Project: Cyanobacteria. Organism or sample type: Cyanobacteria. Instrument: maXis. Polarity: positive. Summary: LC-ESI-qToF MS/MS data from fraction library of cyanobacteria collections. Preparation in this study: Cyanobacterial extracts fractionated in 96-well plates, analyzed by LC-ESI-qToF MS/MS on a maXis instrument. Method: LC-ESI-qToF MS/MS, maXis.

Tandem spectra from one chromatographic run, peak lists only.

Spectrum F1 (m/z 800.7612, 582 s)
111.047	9
113.942	7
174.940	8
226.951	33
296.293	8
301.170	9
362.932	10
494.566	16
498.900	8
525.826	7
528.320	11
565.035	10
624.515	100
625.521	33
626.523	13
666.516	19
696.541	8
698.566	7
796.515	10
797.691	7
798.032	9
798.549	12

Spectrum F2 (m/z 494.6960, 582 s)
124.934	54
149.134	56
158.964	54
216.077	62
226.949	74
242.282	93
243.282	54
249.149	57
249.190	71
270.312	77
294.939	56
353.110	56
369.248	54
371.154	56
396.651	62
417.744	74
431.136	54
432.840	60
475.299	56
490.422	56
491.453	62
492.574	100

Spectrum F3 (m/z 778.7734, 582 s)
175.145	9
252.265	9
264.267	26
265.253	13
266.261	10
282.278	81
283.280	21
284.279	10
300.287	20
301.297	10
340.281	13
523.608	18
548.494	27
549.496	11
566.513	21
567.518	18
584.526	29
585.530	12
586.524	9
602.534	100
603.537	50
604.535	10

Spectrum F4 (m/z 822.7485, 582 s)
126.077	61
160.987	57
226.945	55
243.935	59
256.878	55
401.931	100
420.265	54
442.836	54
472.397	66
474.422	61
481.160	57
596.304	78
676.876	54
695.520	58
737.581	58
737.621	54
762.494	88
763.533	59
806.671	57
818.510	58
820.514	95
820.870	55

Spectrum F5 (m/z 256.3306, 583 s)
98.126	92
129.988	69
155.159	75
160.150	69
162.906	71
163.140	78
174.028	78
197.996	78
207.171	94
210.218	71
228.241	75
229.210	69
238.253	100
254.247	86

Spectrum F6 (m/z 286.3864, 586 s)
96.038	24
111.001	24
132.984	24
135.015	24
155.072	23
158.969	30
168.054	30
175.140	27
204.864	36
216.926	31
220.927	28
222.011	27
245.077	29
249.033	27
259.163	32
268.299	24
270.302	26
274.143	33
281.803	31
284.226	27
284.290	100
284.334	61

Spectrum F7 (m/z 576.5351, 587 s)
45.987	81
226.953	79
243.944	76
311.151	79
318.203	62
329.243	67
332.914	91
407.270	60
412.850	100
424.801	93
439.234	60
480.183	69
498.754	66
507.295	64
508.138	60
509.278	62
565.901	69
567.345	74
573.384	74
573.900	78
574.395	64
574.448	57

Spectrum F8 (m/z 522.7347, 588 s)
176.938	16
207.186	15
213.119	14
218.920	13
252.256	13
262.773	14
270.315	100
275.203	14
301.719	15
323.882	15
392.414	13
416.135	14
428.863	15
437.672	13
477.222	20
477.305	14
489.289	14
506.328	13
518.235	15
519.263	16
520.273	17
520.577	60

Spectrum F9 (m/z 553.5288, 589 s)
128.958	26
158.964	29
161.103	31
183.061	30
216.921	23
226.954	29
247.040	36
247.888	23
265.956	24
303.165	23
323.810	23
355.203	25
371.219	26
380.776	29
387.158	25
544.871	27
550.578	25
550.865	26
551.348	100
551.416	22
551.630	46
553.526	24

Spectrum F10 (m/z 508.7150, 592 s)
142.937	100
158.964	44
188.106	27
221.134	22
243.143	25
255.238	22
256.301	22
270.317	22
306.895	32
311.716	32
369.202	22
371.163	37
373.192	33
435.817	25
442.865	43
468.978	22
474.319	24
486.341	29
505.362	25
506.343	22
506.559	40
506.677	21

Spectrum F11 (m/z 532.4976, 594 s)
115.109	48
210.112	34
226.949	100
249.159	33
262.931	28
264.928	36
291.227	31
330.074	30
395.217	36
406.222	42
445.301	39
447.390	47
453.797	38
466.357	31
521.375	48
521.823	35
521.866	32
529.318	29
529.372	33
529.509	32
529.876	35
530.528	31

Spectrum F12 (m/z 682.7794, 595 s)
115.082	20
126.133	22
160.012	24
176.095	21
202.136	21
225.204	27
261.201	24
355.267	26
359.291	20
395.332	19
402.272	20
420.273	21
445.461	27
446.383	88
447.384	100
458.378	19
460.403	41
532.789	23
532.860	22
629.974	21
645.081	20
680.586	21

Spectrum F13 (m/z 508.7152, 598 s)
121.037	33
142.937	100
161.076	33
166.097	41
166.908	32
191.962	35
226.950	53
232.130	44
270.311	31
276.153	31
284.330	37
306.897	57
371.154	65
373.214	45
436.162	32
439.147	56
442.166	34
442.288	33
499.860	33
500.858	39
505.334	50
505.889	33

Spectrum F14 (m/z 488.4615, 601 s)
158.959	29
177.110	33
226.950	59
228.954	31
231.203	30
259.185	28
313.214	30
351.204	37
351.703	36
352.902	31
364.279	29
383.163	38
431.247	37
477.349	32
478.301	37
478.353	32
485.293	100
485.868	40
486.229	34
486.279	30
486.355	32
486.496	51

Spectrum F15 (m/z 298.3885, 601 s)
138.166	100
156.881	95
184.880	89
256.262	73
257.245	80
279.233	82

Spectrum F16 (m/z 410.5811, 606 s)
142.088	66
184.046	71
191.144	65
212.025	60
243.001	74
243.174	66
255.979	68
275.060	73
289.121	79
323.245	89
325.173	100
327.081	98
340.362	76
367.057	63
368.220	66
371.161	92
372.156	84
384.954	65
406.219	68
408.266	65
408.339	73
408.769	66

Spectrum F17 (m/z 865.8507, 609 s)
158.964	46
173.153	26
226.951	100
270.983	26
278.815	25
320.870	44
327.052	24
351.247	27
373.251	25
430.915	38
455.232	28
465.263	27
488.873	26
566.890	37
634.871	26
638.871	25
655.278	45
660.799	36
660.838	27
767.362	26
795.373	27
863.598	26

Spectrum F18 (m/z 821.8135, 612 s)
129.076	39
158.967	47
162.126	36
184.075	32
204.913	33
226.949	73
259.070	38
282.980	36
353.170	31
408.673	35
453.150	35
465.213	34
474.410	100
507.184	38
508.296	33
540.890	51
616.721	40
617.156	33
696.590	43
788.705	33
789.665	34
790.683	48

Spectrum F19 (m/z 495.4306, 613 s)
133.085	7
137.130	8
226.950	100
242.281	13
270.315	15
271.319	7
294.939	9
296.945	7
310.103	10
362.926	18
414.291	9
430.253	7
437.481	7
440.131	7
441.493	7
453.785	12
454.926	8
469.776	10
476.423	8
488.475	8
492.543	12
493.550	14

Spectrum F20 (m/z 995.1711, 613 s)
196.862	5
226.950	6
311.204	4
349.001	4
362.921	3
369.168	4
518.385	3
520.576	6
522.596	100
523.503	3
523.599	49
524.608	5
601.328	3
605.022	3
620.279	4
638.076	4
643.536	4
712.111	3
759.602	4
854.452	3
911.712	4
932.727	4

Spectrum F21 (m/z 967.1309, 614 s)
220.939	5
242.923	5
258.901	4
270.322	4
299.074	4
362.938	9
412.180	4
431.918	5
443.234	4
494.564	100
495.298	74
495.569	27
496.300	35
496.379	5
496.430	5
496.561	9
497.306	6
497.569	4
536.341	5
815.333	4
857.300	5
965.514	6

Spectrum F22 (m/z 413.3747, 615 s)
122.954	11
129.986	11
210.964	10
220.934	11
240.036	11
241.264	11
256.907	12
301.142	24
302.145	12
346.894	10
352.285	9
362.671	11
366.288	12
371.162	28
373.154	11
396.311	11
409.788	10
410.473	67
411.240	11
411.311	22
411.473	100
411.825	11

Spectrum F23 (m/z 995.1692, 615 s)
208.995	7
265.963	7
402.874	5
456.843	5
474.333	6
509.593	5
519.378	5
521.343	6
521.583	7
522.597	100
523.600	28
524.597	18
525.609	5
560.519	5
600.573	5
680.579	6
685.431	5
808.361	5
856.841	5
949.581	5
973.700	5
991.820	5

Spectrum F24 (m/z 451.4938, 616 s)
153.082	39
262.915	49
295.258	42
312.828	42
385.177	40
404.197	40
413.282	100
418.421	42

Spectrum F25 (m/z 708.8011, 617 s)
226.955	40
236.149	56
243.948	34
252.879	33
326.226	40
420.826	33
428.403	38
430.914	39
438.148	34
446.384	100
446.471	33
447.373	75
454.354	52
462.431	33
465.268	35
472.362	51
472.407	86
474.379	59
494.481	39
494.579	53
552.330	34
584.778	38

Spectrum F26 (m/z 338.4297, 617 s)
95.081	40
105.011	39
121.101	31
127.123	38
135.119	36
137.137	36
149.132	39
164.144	39
206.194	35
212.203	31
226.248	32
234.032	31
238.258	30
263.280	30
279.264	31
282.195	44
298.312	41
300.998	31
303.304	100
304.318	32
321.310	77
323.321	45

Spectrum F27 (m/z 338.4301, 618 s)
93.063	26
109.100	29
111.083	26
114.087	28
133.984	28
135.116	52
137.135	31
153.131	28
167.140	24
169.165	28
181.199	24
184.176	25
195.213	27
205.192	40
240.229	54
254.245	26
255.248	36
303.306	58
304.309	32
310.310	28
321.314	100
322.316	31

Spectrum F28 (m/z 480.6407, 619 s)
184.024	45
198.216	43
226.958	100
228.230	48
229.237	56
244.745	56
254.281	81
256.273	58
261.115	59
298.697	66
301.133	47
305.913	49
315.657	67
348.193	57
369.260	87
371.152	53
392.341	49
394.258	66
401.988	46
412.354	60
477.335	44
478.350	52

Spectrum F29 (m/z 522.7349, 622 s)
142.933	15
184.887	34
197.975	17
214.222	16
252.879	16
268.302	16
270.316	100
271.314	29
288.155	17
299.343	18
320.861	15
367.210	18
388.858	23
439.748	17
445.785	16
456.299	21
464.515	20
474.849	15
481.287	27
488.323	16
498.906	16
520.586	24

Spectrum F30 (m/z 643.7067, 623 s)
130.086	15
150.091	15
158.969	20
226.951	49
255.234	15
283.264	52
313.318	18
330.881	18
369.149	15
373.280	100
468.225	18
507.128	14
510.848	15
559.305	18
606.365	17
625.425	17
640.464	15
640.590	15
640.942	17
641.401	15
641.464	15
641.594	19

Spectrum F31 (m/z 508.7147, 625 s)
73.030	37
137.097	33
142.936	57
158.972	35
187.152	38
188.101	34
226.950	46
227.047	33
256.258	34
282.331	45
301.177	34
306.893	63
345.025	33
371.165	46
374.880	50
377.043	36
408.810	41
444.232	34
474.319	49
489.832	33
505.328	38
506.566	100

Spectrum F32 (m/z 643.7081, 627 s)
177.105	23
226.951	79
284.270	28
373.282	100
374.281	65
432.369	20
442.877	26
442.916	24
498.901	23
506.978	23
508.142	32
596.206	21
606.898	23
612.423	25
640.409	29
640.441	33
640.544	24
640.588	43
640.631	21
640.950	39
641.536	26
641.948	31

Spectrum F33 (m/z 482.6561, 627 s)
152.094	10
208.943	13
211.036	8
228.229	12
231.252	11
242.257	15
254.286	11
255.280	9
256.258	17
258.888	10
282.318	10
284.287	14
305.373	8
311.366	11
345.909	9
351.710	12
377.220	11
410.038	8
425.159	12
441.322	8
464.542	9
480.513	100

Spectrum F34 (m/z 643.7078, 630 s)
226.953	15
231.975	5
250.093	5
255.233	7
263.089	5
283.268	5
284.281	5
306.898	5
373.283	100
374.287	22
387.292	8
388.858	5
408.174	5
442.869	6
507.132	5
509.242	5
576.381	5
611.921	7
613.908	5
640.593	14
640.962	5
641.597	8

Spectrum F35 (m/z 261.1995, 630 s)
105.959	100
178.982	67
180.982	73
188.991	85
197.790	68
219.098	73
258.280	60
259.022	83
259.120	77
259.287	48

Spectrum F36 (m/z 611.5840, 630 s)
158.959	73
173.153	80
223.211	75
226.954	93
238.899	75
268.858	82
277.176	100
282.314	61
284.814	75
306.891	62
311.927	62
320.864	80
330.961	64
473.838	66
524.856	71
542.923	84
552.843	86
576.386	64
576.878	79
583.886	66
609.505	79
609.568	80

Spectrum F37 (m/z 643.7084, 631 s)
158.966	18
226.949	17
237.895	6
268.089	6
291.314	6
298.163	6
371.170	6
373.282	100
374.284	33
375.289	10
387.293	9
442.871	10
611.916	11
612.435	11
613.386	6
621.910	6
640.409	14
640.455	10
640.591	16
640.941	12
641.431	12
641.587	11

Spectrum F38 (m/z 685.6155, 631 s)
158.964	21
226.947	19
226.975	21
268.852	17
444.370	21
446.387	64
447.378	46
448.396	20
616.583	17
619.001	24
643.400	24
644.374	19
652.588	17
668.136	24
668.517	25
677.887	17
681.980	27
682.550	18
682.600	100
683.346	18
683.433	42
683.599	43

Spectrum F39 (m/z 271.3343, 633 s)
103.071	66
117.087	81
121.116	70
125.141	64
131.102	77
135.004	66
135.120	62
139.110	67
140.112	59
145.120	61
146.122	66
151.109	78
153.123	61
158.962	56
177.169	64
187.171	61
203.091	59
205.067	77
229.015	73
245.953	62
255.159	56
269.139	100

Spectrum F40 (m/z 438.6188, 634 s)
135.078	48
236.988	46
255.178	49
306.893	46
307.219	62
315.254	77
344.801	64
347.803	68
371.167	69
372.171	75
405.362	44
419.435	54
430.753	44
435.432	44
436.184	49
436.348	56
436.441	49
436.498	100

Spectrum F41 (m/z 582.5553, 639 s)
158.962	66
186.893	66
212.930	76
226.952	100
244.053	62
253.876	58
254.295	66
282.314	94
300.273	70
311.032	69
312.124	59
353.914	56
369.259	80
379.904	66
430.923	56
444.878	61
537.738	61
540.718	58
579.270	59
580.262	56
580.530	76
580.638	58

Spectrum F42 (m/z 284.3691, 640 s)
147.996	76
196.002	75
216.922	73
217.079	75
233.943	67
241.830	69
243.879	65
248.105	75
251.078	93
261.883	100
282.134	67

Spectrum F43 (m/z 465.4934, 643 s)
124.115	52
158.964	48
175.952	56
184.883	94
226.950	100
249.983	44
258.882	44
263.893	56
272.062	48
273.176	46
316.803	55
415.106	76
460.114	43
463.285	55

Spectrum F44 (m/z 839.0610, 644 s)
144.097	9
158.965	21
175.125	10
187.041	9
200.950	11
226.951	100
305.867	10
362.923	39
369.887	9
430.911	14
488.413	12
498.897	12
504.436	9
516.886	10
566.893	34
567.890	11
613.481	10
614.485	11
634.873	18
702.866	36
788.274	9
789.515	9

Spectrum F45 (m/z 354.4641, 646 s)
121.101	19
203.026	22
210.216	19
215.982	20
226.951	20
228.101	22
230.895	19
233.150	21
238.903	24
266.282	33
284.295	100
284.828	23
285.299	25
295.151	24
298.311	23
300.293	23
318.172	23
324.205	21
330.046	23
338.339	27
352.210	20
352.357	22

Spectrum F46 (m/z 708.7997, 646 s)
226.951	38
227.954	28
331.736	24
371.159	26
426.379	25
430.913	33
442.869	27
446.383	60
447.384	47
458.386	32
472.407	40
474.409	35
507.893	23
551.328	28
640.438	23
643.537	100
644.540	80
676.252	23
705.488	28
706.381	22
706.521	29
707.162	69

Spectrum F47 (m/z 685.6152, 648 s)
136.035	42
156.031	23
158.965	40
226.952	74
241.259	26
271.079	24
362.921	30
373.217	26
400.159	25
420.880	22
430.913	54
446.381	33
654.503	92
655.507	50
665.462	23
666.879	24
682.553	26
682.600	100
682.703	26
683.017	28
683.429	65
683.607	59

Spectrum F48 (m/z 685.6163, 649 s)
130.087	25
136.034	41
155.142	25
158.963	45
200.117	23
226.952	51
242.925	26
270.156	29
310.920	31
362.931	51
382.838	23
414.871	24
446.380	46
608.862	26
620.444	23
654.506	100
655.513	28
665.369	25
682.591	47
683.432	44
683.498	47
683.601	84

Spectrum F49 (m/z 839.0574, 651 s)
109.110	9
113.913	9
158.962	15
210.857	10
226.949	100
235.208	9
291.197	10
301.215	9
362.925	21
430.912	37
438.289	10
482.529	11
498.898	33
500.912	13
566.889	82
634.876	65
702.868	37
703.861	13
757.017	10
763.523	10
770.849	10
777.563	13

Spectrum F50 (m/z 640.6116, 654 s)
158.909	19
226.951	22
233.211	18
283.263	25
284.265	34
286.138	17
311.285	16
336.953	17
373.279	51
387.297	100
430.917	28
439.151	18
522.966	22
525.221	22
530.519	21
557.320	17
582.875	18
596.469	21
624.419	17
628.859	17
636.911	19
638.611	19

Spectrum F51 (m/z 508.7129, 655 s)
61.046	40
226.950	81
228.032	37
256.266	100
257.268	70
283.175	31
284.294	80
285.301	32
296.829	32
306.905	54
339.163	44
340.353	44
393.204	36
395.698	32
399.340	35
413.276	36
421.230	38
441.288	42
442.728	33
453.782	34
478.472	33
505.403	39

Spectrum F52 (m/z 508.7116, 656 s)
142.938	61
226.951	15
256.263	100
256.296	14
272.315	14
277.269	12
284.292	36
306.893	16
320.882	15
352.195	15
369.788	12
371.162	32
431.501	12
434.797	14
441.296	46
442.302	18
471.810	12
474.303	14
489.819	12
493.574	14
506.269	15
506.539	16

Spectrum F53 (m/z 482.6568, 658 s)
226.249	20
240.274	14
244.937	14
254.283	34
256.268	12
258.280	21
282.316	18
303.024	12
310.348	14
312.944	15
370.331	11
371.164	12
389.170	12
413.211	18
413.292	13
441.296	31
442.306	17
461.439	11
464.513	40
479.538	11
480.518	87
480.546	100

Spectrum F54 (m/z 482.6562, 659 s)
134.060	14
226.244	16
226.951	16
229.151	19
241.193	17
254.284	39
256.271	23
258.277	17
287.153	16
309.168	14
325.895	16
358.210	17
370.243	14
423.700	16
441.296	26
442.302	38
455.797	16
463.511	17
464.518	29
465.525	29
472.818	15
480.548	100

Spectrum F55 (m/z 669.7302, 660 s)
158.964	34
159.035	17
226.954	60
229.069	17
294.942	31
311.298	27
312.314	15
347.302	15
362.928	30
372.348	18
387.297	100
392.829	16
400.318	15
413.320	16
430.915	25
432.365	30
446.384	63
447.398	24
566.898	20
651.435	16
659.433	16
667.400	19

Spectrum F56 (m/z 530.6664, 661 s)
195.102	22
226.951	100
294.943	18
339.992	20
341.781	23
357.149	18
371.167	23
376.221	29
380.024	20
418.799	20
426.802	20
430.918	37
463.279	31
496.381	27
503.316	29
524.979	21
528.537	23
528.972	22

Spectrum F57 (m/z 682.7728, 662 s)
136.035	31
226.950	56
328.234	30
362.930	27
363.919	27
399.292	27
399.323	30
427.805	29
430.951	25
446.381	100
447.387	83
497.263	25
511.369	28
522.592	28
550.488	27
654.501	67
663.511	25
678.888	28
679.889	29
680.403	30
680.440	46
680.620	54

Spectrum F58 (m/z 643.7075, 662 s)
115.084	6
226.951	13
320.857	5
365.319	6
373.280	15
374.278	8
387.298	49
388.299	14
401.310	5
402.319	6
437.652	4
512.875	5
551.338	5
599.043	6
640.372	7
640.445	100
640.578	5
640.946	83
641.444	43
641.500	12
641.590	8
641.945	12

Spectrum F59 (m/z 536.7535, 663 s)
73.066	41
229.103	45
265.958	41
270.318	100
283.245	42
284.334	42
318.793	51
333.184	38
377.345	37
384.330	42
400.939	42
401.936	37
443.239	37
458.938	40
489.796	36
494.551	46
495.534	40
521.585	38
533.346	46
533.571	61
533.848	40
534.330	43

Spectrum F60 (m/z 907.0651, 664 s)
158.963	26
226.952	100
227.956	24
294.940	20
362.926	27
430.914	13
431.920	11
472.918	12
498.900	19
540.900	13
566.889	22
634.878	47
635.889	12
681.546	15
702.864	32
703.867	13
770.772	10
770.848	41
838.828	17
902.898	10
903.323	14
903.643	11
